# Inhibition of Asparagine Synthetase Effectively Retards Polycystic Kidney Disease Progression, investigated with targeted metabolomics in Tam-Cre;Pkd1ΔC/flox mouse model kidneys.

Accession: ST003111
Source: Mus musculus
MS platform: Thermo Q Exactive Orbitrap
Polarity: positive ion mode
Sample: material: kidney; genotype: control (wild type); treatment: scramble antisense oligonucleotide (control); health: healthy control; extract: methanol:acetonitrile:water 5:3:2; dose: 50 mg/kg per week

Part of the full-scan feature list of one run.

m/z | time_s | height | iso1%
383.101 | 153 | 7.9e4 | -
553.390 | 154 | 1.6e6 | 32
463.343 | 154 | 5.7e5 | 44
465.820 | 154 | 3.1e5 | 51
472.828 | 154 | 7.7e4 | -
438.342 | 154 | 6.8e4 | -
302.215 | 154 | 2.2e5 | -
443.807 | 154 | 2.8e5 | 48
441.330 | 154 | 2.6e5 | 45
576.466 | 154 | 2.0e5 | 38
864.625 | 154 | 8.7e4 | 53
224.056 | 154 | 4.1e5 | -
820.599 | 155 | 1.2e5 | 62
421.794 | 155 | 9.4e4 | -
570.367 | 155 | 6.8e4 | -
228.232 | 155 | 7.8e4 | -
781.529 | 155 | 7.3e4 | -
378.321 | 156 | 3.0e5 | 20
776.573 | 156 | 2.7e5 | 37
654.332 | 156 | 9.3e5 | 37
732.548 | 156 | 4.6e5 | 38
561.397 | 156 | 4.5e5 | 30
637.305 | 156 | 4.3e5 | 35
659.288 | 156 | 2.7e5 | 54
680.348 | 156 | 1.1e5 | 51
737.503 | 156 | 9.3e4 | 66
682.364 | 156 | 1.3e5 | -
87.092 | 157 | 1.7e6 | -
128.118 | 157 | 1.2e6 | -
97.076 | 157 | 1.1e6 | -
123.079 | 157 | 8.4e5 | -
202.135 | 157 | 6.3e5 | 12
688.521 | 157 | 5.5e5 | 38
95.061 | 157 | 5.4e5 | -
70.065 | 157 | 3.8e5 | -
107.061 | 157 | 2.8e5 | -
113.107 | 157 | 2.5e5 | -
96.068 | 157 | 2.3e5 | -
114.074 | 157 | 2.2e5 | -
140.118 | 157 | 1.7e5 | -
142.098 | 157 | 1.4e5 | -
693.476 | 157 | 1.3e5 | 55
135.079 | 157 | 1.3e5 | -
368.352 | 157 | 1.1e5 | -
201.127 | 157 | 9.9e4 | -
533.345 | 157 | 8.8e4 | -
218.130 | 157 | 8.2e4 | -
139.098 | 157 | 6.5e4 | -
517.371 | 157 | 7.3e5 | 31
71.060 | 157 | 6.6e4 | -
473.345 | 157 | 1.3e6 | 26
644.495 | 157 | 8.2e5 | 33
649.450 | 157 | 2.0e5 | 38
564.429 | 157 | 1.7e5 | -
496.421 | 157 | 1.2e5 | -
489.319 | 157 | 9.0e4 | -
451.363 | 157 | 8.0e4 | -
407.279 | 157 | 1.1e5 | -
398.233 | 157 | 9.7e4 | -
817.594 | 158 | 9.0e4 | -
380.337 | 158 | 1.9e6 | 21
600.468 | 158 | 1.2e6 | 31
70.065 | 158 | 3.1e5 | -
605.424 | 158 | 2.8e5 | 31
386.296 | 158 | 2.4e5 | -
452.395 | 158 | 1.5e5 | -
407.337 | 158 | 1.5e5 | -
195.123 | 158 | 1.1e5 | -
114.103 | 158 | 1.1e5 | -
420.764 | 158 | 8.6e4 | -
440.373 | 158 | 7.5e4 | -
479.296 | 158 | 7.4e4 | -
363.310 | 158 | 4.9e5 | 22
569.385 | 158 | 2.6e5 | 37
408.368 | 158 | 1.5e5 | 32
228.232 | 158 | 7.4e4 | -
565.433 | 158 | 6.6e4 | -
405.263 | 159 | 1.0e5 | -
422.290 | 159 | 9.1e4 | -
427.245 | 159 | 2.5e5 | 31
450.321 | 159 | 7.7e4 | -
478.293 | 159 | 1.7e5 | -
104.107 | 160 | 1.4e5 | -
455.393 | 160 | 9.8e4 | -
585.359 | 160 | 6.7e4 | -
387.268 | 160 | 1.1e5 | -
430.389 | 160 | 3.5e5 | 29
100.063 | 160 | 1.9e5 | -
380.337 | 161 | 1.9e6 | 22
363.311 | 161 | 5.4e5 | -
454.389 | 161 | 2.9e5 | -
408.368 | 161 | 1.7e5 | -
406.353 | 161 | 7.4e4 | -
385.292 | 161 | 1.5e6 | 21
182.985 | 161 | 5.6e5 | 7
336.311 | 161 | 1.8e6 | 20
319.284 | 161 | 9.5e5 | 19
364.342 | 161 | 2.4e5 | 22
362.326 | 161 | 1.4e5 | -
357.240 | 161 | 1.0e5 | -
101.071 | 162 | 1.0e6 | -
128.118 | 162 | 9.9e5 | -
123.079 | 162 | 9.2e5 | -
122.071 | 162 | 7.4e5 | -
95.061 | 162 | 6.0e5 | -
136.087 | 162 | 3.8e5 | -
98.071 | 162 | 3.4e5 | -
96.068 | 162 | 3.4e5 | -
96.056 | 162 | 1.9e5 | -
138.066 | 162 | 1.8e5 | -
103.087 | 162 | 1.5e5 | -
165.077 | 162 | 1.3e5 | -
137.082 | 162 | 1.1e5 | -
108.056 | 162 | 8.8e4 | -
112.063 | 162 | 8.0e4 | -
134.071 | 162 | 7.8e4 | -
94.053 | 162 | 6.6e4 | -
354.246 | 162 | 2.7e5 | 20
270.316 | 162 | 1.9e5 | -
702.536 | 162 | 1.5e5 | 43
297.240 | 162 | 1.4e5 | -
360.362 | 163 | 1.2e6 | 27
111.020 | 163 | 8.3e5 | -
840.588 | 163 | 1.1e5 | -
275.258 | 163 | 8.8e4 | -
790.572 | 163 | 8.7e4 | 56
743.542 | 163 | 7.3e4 | -
90.008 | 163 | 6.7e4 | -
663.466 | 163 | 7.6e4 | -
110.071 | 163 | 1.5e6 | 6
97.076 | 163 | 9.8e5 | -
658.510 | 163 | 3.4e5 | 40
114.074 | 163 | 3.1e5 | -
88.076 | 163 | 2.5e5 | -
76.039 | 163 | 2.2e5 | -
100.063 | 163 | 2.1e5 | -
100.040 | 163 | 2.0e5 | -
96.068 | 163 | 2.3e5 | -
96.056 | 163 | 1.7e5 | -
216.151 | 164 | 1.1e5 | -
427.245 | 164 | 9.2e4 | -
614.484 | 164 | 7.2e5 | 33
619.439 | 164 | 1.6e5 | -
716.523 | 164 | 1.1e5 | -
427.303 | 164 | 8.4e4 | -
464.358 | 164 | 7.7e4 | -
570.458 | 165 | 1.5e6 | 32
575.413 | 165 | 3.5e5 | 33
383.277 | 165 | 1.0e5 | -
469.314 | 165 | 7.9e4 | -
300.290 | 165 | 8.8e4 | -
547.361 | 165 | 8.0e4 | -
675.476 | 166 | 6.9e4 | -
111.522 | 166 | 6.6e4 | -
316.230 | 166 | 3.8e5 | 22
87.092 | 166 | 1.6e6 | 3
110.071 | 166 | 1.3e6 | -
128.118 | 166 | 1.2e6 | -
97.076 | 166 | 1.1e6 | -
126.103 | 166 | 1.0e6 | -
101.071 | 166 | 9.1e5 | -
111.092 | 166 | 8.1e5 | 7
123.079 | 166 | 8.1e5 | 7
112.087 | 166 | 5.7e5 | -
95.061 | 166 | 5.6e5 | -
99.092 | 166 | 3.9e5 | -
151.098 | 166 | 3.7e5 | -
138.103 | 166 | 2.8e5 | -
115.050 | 166 | 2.8e5 | -
70.065 | 166 | 2.6e5 | -
107.061 | 166 | 2.1e5 | -
72.081 | 166 | 1.9e5 | -
125.107 | 166 | 1.7e5 | -
140.118 | 166 | 1.7e5 | -
154.134 | 166 | 1.7e5 | -
152.082 | 166 | 1.5e5 | -
82.053 | 166 | 1.5e5 | -
181.145 | 166 | 1.4e5 | -
114.103 | 166 | 1.4e5 | -
135.079 | 166 | 1.3e5 | -
417.336 | 166 | 1.1e5 | -
162.090 | 166 | 1.1e5 | -
188.093 | 166 | 1.0e5 | -
208.156 | 166 | 9.4e4 | -
124.051 | 166 | 8.8e4 | -
119.082 | 166 | 7.7e4 | -
487.361 | 166 | 1.2e6 | 26
531.387 | 166 | 5.6e5 | 28
854.570 | 166 | 2.3e5 | 57
175.098 | 166 | 1.7e5 | -
466.410 | 166 | 1.4e5 | 30
239.149 | 166 | 9.7e4 | -
510.436 | 166 | 9.3e4 | -
147.067 | 166 | 8.8e4 | -
503.335 | 166 | 8.8e4 | -
196.156 | 166 | 8.6e4 | -
386.272 | 166 | 7.0e4 | -
459.308 | 166 | 6.5e4 | -
195.123 | 167 | 1.7e5 | -
84.286 | 167 | 1.0e5 | -
